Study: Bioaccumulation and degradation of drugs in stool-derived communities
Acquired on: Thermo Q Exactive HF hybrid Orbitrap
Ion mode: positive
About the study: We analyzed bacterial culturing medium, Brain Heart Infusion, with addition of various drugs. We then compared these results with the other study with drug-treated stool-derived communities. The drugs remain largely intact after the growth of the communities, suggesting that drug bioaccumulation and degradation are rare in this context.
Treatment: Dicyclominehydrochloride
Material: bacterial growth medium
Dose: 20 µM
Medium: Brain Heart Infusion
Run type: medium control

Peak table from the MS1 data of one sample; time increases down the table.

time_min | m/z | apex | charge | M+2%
0.42 | 138.091 | 2.0e6 | - | -
0.42 | 368.127 | 1.9e6 | - | -
0.42 | 237.185 | 1.6e6 | - | -
0.42 | 130.159 | 1.4e6 | - | -
0.42 | 100.112 | 1.4e6 | - | -
0.42 | 422.348 | 1.4e6 | - | -
0.42 | 95.086 | 1.2e6 | - | -
0.42 | 184.133 | 9.1e5 | - | -
0.42 | 166.123 | 8.4e5 | - | -
0.42 | 169.977 | 8.3e5 | - | -
0.42 | 122.060 | 7.4e5 | - | -
0.42 | 236.128 | 7.3e5 | - | -
0.42 | 155.107 | 6.7e5 | - | -
0.42 | 208.097 | 6.6e5 | - | -
0.42 | 173.092 | 6.1e5 | - | -
0.42 | 193.097 | 5.8e5 | - | -
0.42 | 152.107 | 5.5e5 | - | -
0.42 | 148.076 | 5.4e5 | - | -
0.42 | 200.165 | 4.5e5 | - | -
0.42 | 115.076 | 4.4e5 | - | -
0.42 | 92.037 | 3.7e5 | - | -
0.43 | 193.170 | 4.4e6 | - | -
0.43 | 231.113 | 3.3e6 | - | -
0.43 | 77.820 | 3.0e6 | - | -
0.43 | 227.175 | 2.9e6 | - | -
0.43 | 116.144 | 2.6e6 | - | -
0.43 | 110.522 | 2.5e6 | - | -
0.43 | 181.988 | 2.4e6 | - | -
0.43 | 326.920 | 2.4e6 | - | -
0.43 | 393.122 | 2.4e6 | - | -
0.43 | 227.188 | 2.3e6 | - | -
0.43 | 181.134 | 2.3e6 | - | -
0.43 | 213.160 | 2.2e6 | - | -
0.43 | 285.893 | 2.2e6 | - | -
0.43 | 359.818 | 1.9e6 | - | -
0.43 | 112.018 | 1.9e6 | - | -
0.43 | 433.819 | 1.8e6 | - | -
0.43 | 95.061 | 1.7e6 | - | -
0.43 | 354.111 | 1.7e6 | - | -
0.43 | 170.118 | 1.6e6 | - | -
0.43 | 261.160 | 1.5e6 | - | -
0.43 | 274.274 | 1.4e6 | - | -
0.43 | 178.086 | 1.4e6 | - | -
0.43 | 350.100 | 1.4e6 | - | -
0.43 | 193.134 | 1.4e6 | - | -
0.43 | 179.118 | 1.3e6 | - | -
0.43 | 83.087 | 1.3e6 | - | -
0.43 | 256.159 | 1.3e6 | - | -
0.43 | 342.181 | 1.3e6 | - | -
0.43 | 356.255 | 1.2e6 | - | -
0.43 | 405.825 | 1.2e6 | - | -
0.43 | 241.097 | 1.1e6 | - | -
0.43 | 305.218 | 1.0e6 | - | -
0.43 | 65.006 | 1.0e6 | - | -
0.43 | 327.919 | 1.0e6 | - | -
0.43 | 140.071 | 9.8e5 | - | -
0.43 | 247.144 | 9.7e5 | - | -
0.43 | 195.149 | 9.7e5 | - | -
0.43 | 230.118 | 9.7e5 | - | -
0.43 | 332.912 | 9.2e5 | - | -
0.43 | 135.102 | 9.1e5 | - | -
0.43 | 219.113 | 8.6e5 | - | -
0.43 | 120.066 | 8.2e5 | - | -
0.43 | 311.069 | 7.9e5 | - | -
0.43 | 303.904 | 7.9e5 | - | -
0.43 | 223.144 | 7.6e5 | - | -
0.43 | 286.892 | 7.0e5 | - | -
0.43 | 136.076 | 7.0e5 | - | -
0.43 | 221.128 | 6.6e5 | - | -
0.43 | 181.993 | 6.3e5 | - | -
0.43 | 246.863 | 6.2e5 | - | -
0.43 | 219.174 | 6.1e5 | - | -
0.43 | 505.749 | 5.9e5 | - | -
0.43 | 257.129 | 5.7e5 | - | -
0.43 | 115.123 | 5.4e5 | - | -
0.43 | 206.081 | 5.1e5 | - | -
0.43 | 127.039 | 5.0e5 | - | -
0.43 | 200.107 | 4.9e5 | - | -
0.43 | 327.009 | 4.1e5 | - | -
0.43 | 179.082 | 3.5e5 | - | -
0.44 | 180.102 | 4.4e6 | 1 | -
0.44 | 210.113 | 2.0e6 | - | -
0.44 | 453.307 | 1.5e6 | - | -
0.44 | 207.113 | 1.5e6 | - | -
0.44 | 379.107 | 1.4e6 | - | -
0.44 | 182.118 | 1.3e6 | - | -
0.44 | 354.238 | 1.1e6 | - | -
0.44 | 83.061 | 1.1e6 | - | -
0.44 | 196.133 | 9.9e5 | - | -
0.44 | 307.900 | 9.6e5 | - | -
0.44 | 109.522 | 8.9e5 | - | -
0.44 | 186.113 | 8.6e5 | - | -
0.44 | 196.097 | 8.6e5 | - | -
0.44 | 301.212 | 7.8e5 | - | -
0.44 | 88.076 | 7.1e5 | - | -
0.44 | 202.996 | 7.0e5 | - | -
0.44 | 190.086 | 6.9e5 | - | -
0.44 | 235.108 | 5.0e5 | - | -
0.44 | 191.118 | 4.9e5 | - | -
0.44 | 237.124 | 4.9e5 | - | -
0.44 | 176.071 | 4.8e5 | - | -
0.44 | 169.134 | 4.5e5 | - | -
0.44 | 160.097 | 4.1e5 | - | -
0.44 | 183.113 | 3.7e6 | - | -
0.44 | 386.080 | 3.0e6 | 1 | -
0.44 | 370.052 | 2.1e6 | - | -
0.44 | 130.086 | 1.3e6 | - | -
0.44 | 168.102 | 1.2e6 | - | -
0.44 | 170.081 | 7.2e5 | - | -
0.44 | 61.282 | 6.6e5 | - | -
0.44 | 146.081 | 5.7e5 | - | -
0.44 | 169.061 | 5.2e5 | - | -
0.44 | 61.282 | 4.9e5 | - | -
0.44 | 177.102 | 4.2e5 | - | -
0.45 | 125.071 | 4.3e6 | - | -
0.45 | 79.022 | 2.7e6 | - | -
0.45 | 158.081 | 1.7e6 | - | -
0.45 | 61.040 | 1.2e6 | - | -
0.45 | 300.171 | 1.0e6 | - | -
0.45 | 311.197 | 8.0e5 | - | -
0.45 | 160.076 | 5.5e5 | - | -
0.45 | 127.087 | 5.1e5 | - | -
0.45 | 246.126 | 4.7e5 | - | -
0.45 | 680.480 | 4.3e5 | - | -
0.45 | 384.064 | 4.1e5 | - | -
0.45 | 327.030 | 3.7e5 | - | -
0.45 | 119.061 | 3.6e5 | - | -
0.45 | 130.065 | 3.4e5 | - | -
0.45 | 188.093 | 2.9e6 | - | -
0.45 | 124.076 | 1.7e6 | - | -
0.45 | 108.081 | 1.6e6 | - | -
0.45 | 133.076 | 1.4e6 | - | -
0.45 | 188.074 | 1.4e6 | - | -
0.45 | 268.051 | 6.8e5 | - | -
0.45 | 64.016 | 5.4e5 | - | -
0.45 | 326.047 | 5.1e5 | - | -
0.45 | 215.139 | 4.6e5 | - | -
0.45 | 360.023 | 4.0e5 | - | -
0.46 | 122.097 | 4.3e6 | 1 | -
0.46 | 96.045 | 3.8e6 | 1 | -
0.46 | 90.055 | 2.9e6 | - | -
0.46 | 220.145 | 2.6e6 | 1 | -
0.46 | 72.081 | 2.0e6 | - | -
0.46 | 151.087 | 1.6e6 | - | -
0.46 | 140.107 | 1.0e6 | - | -
0.46 | 212.100 | 4.6e5 | - | -
0.46 | 240.123 | 4.0e5 | - | -
0.46 | 325.125 | 3.5e5 | - | -
0.46 | 106.050 | 3.5e5 | - | -
0.46 | 70.066 | 3.5e5 | - | -
0.47 | 162.066 | 4.8e6 | 1 | -
0.47 | 281.022 | 3.2e6 | 1 | 18
0.47 | 239.995 | 2.6e6 | - | -
0.47 | 128.071 | 2.5e6 | - | -
0.47 | 326.080 | 2.0e6 | - | -
0.47 | 385.926 | 1.9e6 | 1 | 16
0.47 | 138.055 | 1.6e6 | - | -
0.47 | 233.103 | 1.5e6 | - | -
0.47 | 120.045 | 1.5e6 | - | -
0.47 | 201.991 | 1.1e6 | - | -
0.47 | 133.105 | 9.6e5 | - | -
0.47 | 192.102 | 9.4e5 | - | -
0.47 | 104.071 | 7.2e5 | - | -
0.47 | 427.062 | 4.8e5 | - | -
0.47 | 367.107 | 4.0e5 | - | -
0.47 | 410.171 | 3.9e5 | - | -
0.47 | 228.008 | 3.7e5 | - | -
0.47 | 241.996 | 3.5e5 | - | -
0.47 | 87.100 | 3.4e5 | - | -
0.47 | 274.027 | 3.4e5 | - | -
0.47 | 208.181 | 3.2e5 | - | -
0.47 | 255.076 | 2.7e6 | - | -
0.47 | 194.154 | 1.8e6 | - | -
0.47 | 201.123 | 9.4e5 | - | -
0.47 | 198.124 | 6.3e5 | - | -
0.47 | 224.128 | 5.7e5 | - | -
0.47 | 147.092 | 5.1e5 | - | -
0.47 | 147.984 | 4.5e5 | - | -
0.47 | 341.924 | 4.4e5 | - | -
0.47 | 105.954 | 3.9e5 | - | -
0.47 | 379.963 | 3.8e5 | - | -
0.47 | 383.930 | 3.5e5 | - | -
0.47 | 228.196 | 3.2e5 | - | -
0.48 | 315.191 | 9.7e5 | - | -
0.48 | 317.207 | 6.9e5 | - | -
0.48 | 239.011 | 5.2e5 | - | -
0.48 | 276.123 | 3.4e5 | - | -
0.49 | 228.123 | 7.9e5 | - | -
0.49 | 327.191 | 7.4e5 | - | -
0.49 | 230.175 | 6.7e5 | - | -
0.49 | 442.984 | 4.4e5 | - | -
0.49 | 207.124 | 3.5e5 | - | -
0.49 | 121.076 | 1.8e6 | - | -
0.49 | 301.176 | 1.5e6 | - | -
0.49 | 354.239 | 1.1e6 | - | -
0.49 | 158.154 | 4.6e5 | - | -
0.49 | 149.023 | 3.6e5 | - | -
0.49 | 246.113 | 3.2e5 | - | -
0.50 | 125.071 | 4.8e6 | 1 | -
0.50 | 197.001 | 4.4e6 | - | -
0.50 | 155.974 | 1.5e6 | - | -
0.50 | 199.001 | 1.0e6 | - | -
0.50 | 303.043 | 1.0e6 | - | -
0.50 | 264.160 | 8.2e5 | - | -
0.50 | 216.160 | 8.0e5 | - | -
0.50 | 173.985 | 5.3e5 | - | -
0.50 | 407.947 | 5.2e5 | - | -
0.50 | 384.347 | 5.1e5 | - | -
0.50 | 342.932 | 4.0e5 | - | -
0.51 | 86.097 | 4.3e6 | - | -
0.51 | 111.021 | 1.5e6 | - | -
0.51 | 340.223 | 1.0e6 | - | -
0.51 | 253.155 | 9.4e5 | - | -
0.51 | 95.033 | 5.4e5 | - | -
0.51 | 156.066 | 5.4e5 | - | -
0.51 | 214.144 | 4.1e5 | - | -
0.51 | 269.150 | 3.4e5 | - | -
0.52 | 164.071 | 2.5e6 | 1 | -
0.52 | 215.085 | 1.1e6 | - | -
0.52 | 287.160 | 6.5e5 | - | -
0.52 | 156.138 | 3.5e5 | - | -
0.52 | 99.513 | 3.4e5 | - | -
0.52 | 309.087 | 4.5e6 | 1 | -
0.52 | 257.186 | 3.9e6 | 1 | -
0.52 | 144.102 | 1.9e6 | - | -
0.52 | 271.202 | 1.7e6 | - | -
0.52 | 166.098 | 1.2e6 | - | -
0.52 | 158.118 | 9.7e5 | - | -
0.52 | 126.092 | 6.7e5 | - | -
0.52 | 326.208 | 6.2e5 | - | -
0.53 | 124.087 | 3.6e6 | - | -
0.53 | 89.507 | 1.2e6 | - | -
0.53 | 99.014 | 4.9e5 | - | -
0.53 | 86.097 | 4.2e6 | - | -
0.53 | 356.255 | 3.8e6 | 1 | -
0.53 | 188.128 | 2.1e6 | - | -
0.53 | 236.128 | 1.9e6 | 1 | -
0.53 | 185.129 | 1.8e6 | - | -
0.53 | 285.144 | 1.8e6 | - | -
0.53 | 155.082 | 1.7e6 | - | -
0.53 | 342.239 | 1.5e6 | - | -
0.53 | 275.139 | 1.4e6 | 1 | -
0.53 | 239.139 | 1.4e6 | - | -
0.53 | 98.060 | 1.2e6 | - | -
0.53 | 120.081 | 1.2e6 | - | -
0.53 | 209.129 | 1.0e6 | - | -
0.53 | 312.064 | 8.6e5 | - | -
0.53 | 398.229 | 8.6e5 | - | -
0.53 | 110.522 | 8.3e5 | - | -
0.53 | 343.223 | 7.9e5 | - | -
0.53 | 212.128 | 7.8e5 | - | -
0.53 | 390.239 | 7.8e5 | - | -
0.53 | 291.170 | 7.7e5 | - | -
0.53 | 214.107 | 6.6e5 | - | -
0.53 | 279.170 | 6.6e5 | - | -
0.53 | 265.155 | 6.4e5 | - | -
0.53 | 299.160 | 6.4e5 | - | -
0.53 | 273.145 | 6.3e5 | - | -
0.53 | 185.074 | 6.2e5 | - | -
0.53 | 303.010 | 4.5e5 | - | -
0.53 | 313.176 | 4.2e5 | - | -
0.53 | 185.092 | 3.2e5 | - | -
0.54 | 169.097 | 3.4e6 | - | -
0.54 | 97.040 | 2.2e6 | - | -
0.54 | 169.061 | 2.1e6 | - | -
0.54 | 116.071 | 2.0e6 | - | -
0.54 | 230.139 | 1.7e6 | - | -
0.54 | 452.183 | 1.4e6 | 1 | -
0.54 | 227.011 | 1.4e6 | - | -
0.54 | 243.171 | 1.2e6 | - | -
0.54 | 171.113 | 1.1e6 | - | -
0.54 | 111.056 | 8.7e5 | - | -
0.54 | 300.135 | 7.3e5 | - | -
0.54 | 116.082 | 7.0e5 | - | -
0.54 | 225.124 | 6.9e5 | - | -
0.54 | 475.259 | 5.3e5 | - | -
0.54 | 410.229 | 4.8e5 | - | -
0.54 | 229.155 | 3.8e5 | - | -
0.54 | 224.092 | 3.6e5 | - | -
0.54 | 277.155 | 3.5e5 | - | -
0.54 | 329.207 | 3.4e5 | - | -
0.54 | 222.113 | 3.4e5 | - | -
0.54 | 280.166 | 3.2e5 | - | -
0.54 | 251.139 | 3.2e5 | - | -
0.55 | 319.186 | 2.8e6 | 1 | 16
0.55 | 167.082 | 2.3e6 | - | -
0.55 | 152.034 | 2.1e6 | - | -
0.55 | 301.212 | 2.0e6 | - | -
0.55 | 112.076 | 1.8e6 | - | -
0.55 | 194.129 | 1.2e6 | - | -
0.55 | 406.195 | 8.7e5 | - | -
0.55 | 398.265 | 8.2e5 | - | -
0.55 | 300.202 | 5.9e5 | - | -
0.55 | 239.149 | 5.7e5 | - | -
0.55 | 223.108 | 5.3e5 | - | -
0.55 | 289.158 | 5.1e5 | - | -
0.55 | 335.197 | 3.2e5 | - | -
0.55 | 128.514 | 3.9e6 | - | -
0.55 | 117.006 | 3.9e6 | - | -
0.55 | 196.957 | 3.3e6 | - | -
0.55 | 217.977 | 3.1e6 | - | -
0.55 | 241.027 | 1.1e6 | - | -
0.55 | 258.146 | 1.1e6 | - | -
0.55 | 232.064 | 1.0e6 | - | -
0.55 | 198.113 | 9.2e5 | - | -
0.55 | 487.292 | 6.1e5 | - | -
0.55 | 379.187 | 5.4e5 | - | -
0.55 | 141.102 | 3.4e5 | - | -
0.56 | 147.007 | 3.4e6 | - | -
0.56 | 175.983 | 2.6e6 | - | -
0.56 | 108.001 | 1.3e6 | - | -
0.56 | 176.951 | 1.1e6 | - | -
0.57 | 135.500 | 4.0e6 | - | -
0.57 | 126.494 | 4.0e6 | - | -
0.57 | 365.903 | 2.5e6 | - | -
0.57 | 158.063 | 2.3e6 | - | -
0.57 | 439.062 | 7.2e5 | - | -
0.57 | 164.074 | 6.9e5 | - | -
0.57 | 221.973 | 3.2e6 | - | -
0.57 | 255.963 | 2.7e6 | - | -
0.57 | 324.876 | 2.5e6 | - | -
0.57 | 134.956 | 1.8e6 | - | -
0.57 | 274.184 | 9.3e5 | - | -
0.58 | 178.090 | 4.6e6 | - | -
0.58 | 165.501 | 3.3e6 | - | -
0.58 | 402.890 | 3.3e6 | - | -
0.58 | 273.181 | 2.3e6 | - | -
0.58 | 65.994 | 2.1e6 | - | -
0.58 | 212.092 | 1.6e6 | - | -
0.58 | 145.986 | 3.0e6 | - | -
0.58 | 83.017 | 2.0e6 | - | -
0.58 | 223.968 | 2.0e6 | - | -
0.59 | 145.489 | 1.4e6 | - | -
0.60 | 246.931 | 1.9e6 | - | -
0.60 | 161.027 | 1.9e6 | - | -
0.61 | 62.019 | 4.2e6 | - | -
0.61 | 373.007 | 2.5e6 | - | -
0.61 | 63.007 | 3.2e6 | - | -
0.61 | 260.956 | 1.4e6 | - | -
0.62 | 157.588 | 1.3e6 | - | -
0.63 | 124.076 | 4.1e6 | - | -
0.63 | 157.073 | 3.1e6 | - | -
0.63 | 62.990 | 2.9e6 | - | -
0.63 | 162.077 | 2.7e6 | - | -
0.64 | 146.060 | 2.8e6 | - | -
0.64 | 204.123 | 1.7e6 | - | -
0.64 | 274.184 | 1.4e6 | - | -
0.65 | 154.086 | 3.8e6 | - | -
0.65 | 305.171 | 2.8e6 | - | -
0.65 | 115.050 | 2.3e6 | - | -
0.65 | 160.097 | 2.2e6 | - | -
0.65 | 181.097 | 1.7e6 | - | -
0.66 | 310.171 | 2.5e6 | - | -
0.66 | 168.102 | 1.8e6 | - | -
0.66 | 259.165 | 1.5e6 | - | -
0.66 | 174.113 | 1.2e6 | - | -
0.66 | 292.103 | 1.3e6 | - | -
0.67 | 336.166 | 1.5e6 | - | -
0.67 | 186.076 | 1.4e6 | - | -
0.67 | 104.071 | 1.3e6 | - | -
0.68 | 339.137 | 2.2e6 | - | -
0.68 | 108.045 | 2.1e6 | - | -
0.68 | 147.007 | 1.6e6 | - | -
0.68 | 138.091 | 2.8e6 | - | -
0.68 | 310.307 | 2.1e6 | - | -
0.68 | 199.189 | 1.2e6 | - | -
0.68 | 301.118 | 1.0e6 | - | -
0.68 | 204.087 | 8.3e5 | - | -
0.69 | 236.963 | 3.6e6 | - | -
0.69 | 149.071 | 3.1e6 | - | -
0.69 | 221.968 | 1.5e6 | - | -
0.69 | 220.976 | 1.4e6 | - | -
0.69 | 188.092 | 1.3e6 | - | -
0.69 | 421.244 | 1.2e6 | - | -
0.69 | 118.065 | 1.1e6 | - | -
0.69 | 70.066 | 9.0e5 | - | -
0.70 | 227.139 | 3.9e6 | - | -
0.70 | 128.514 | 2.2e6 | - | -
0.70 | 128.071 | 1.8e6 | - | -
0.70 | 229.155 | 1.6e6 | - | -
0.70 | 275.160 | 6.5e5 | - | -
0.70 | 117.006 | 2.6e6 | - | -
0.70 | 207.186 | 2.5e6 | - | -
0.70 | 111.020 | 9.7e5 | - | -
0.71 | 236.095 | 8.5e5 | - | -
0.72 | 128.071 | 2.3e6 | - | -
0.72 | 77.818 | 2.2e6 | - | -
0.72 | 77.820 | 1.5e6 | - | -
0.72 | 308.749 | 1.4e6 | - | -
0.72 | 263.999 | 1.2e6 | - | -
0.72 | 199.975 | 1.2e6 | - | -
0.72 | 309.262 | 8.7e5 | - | -
0.72 | 218.976 | 6.9e5 | - | -
0.72 | 311.175 | 6.6e5 | - | -
0.72 | 109.101 | 5.8e5 | - | -
0.72 | 224.139 | 5.3e5 | - | -
0.72 | 173.129 | 3.3e6 | - | -
0.72 | 168.063 | 2.8e6 | - | -
0.72 | 122.097 | 2.7e6 | - | -
0.72 | 370.233 | 1.1e6 | - | -
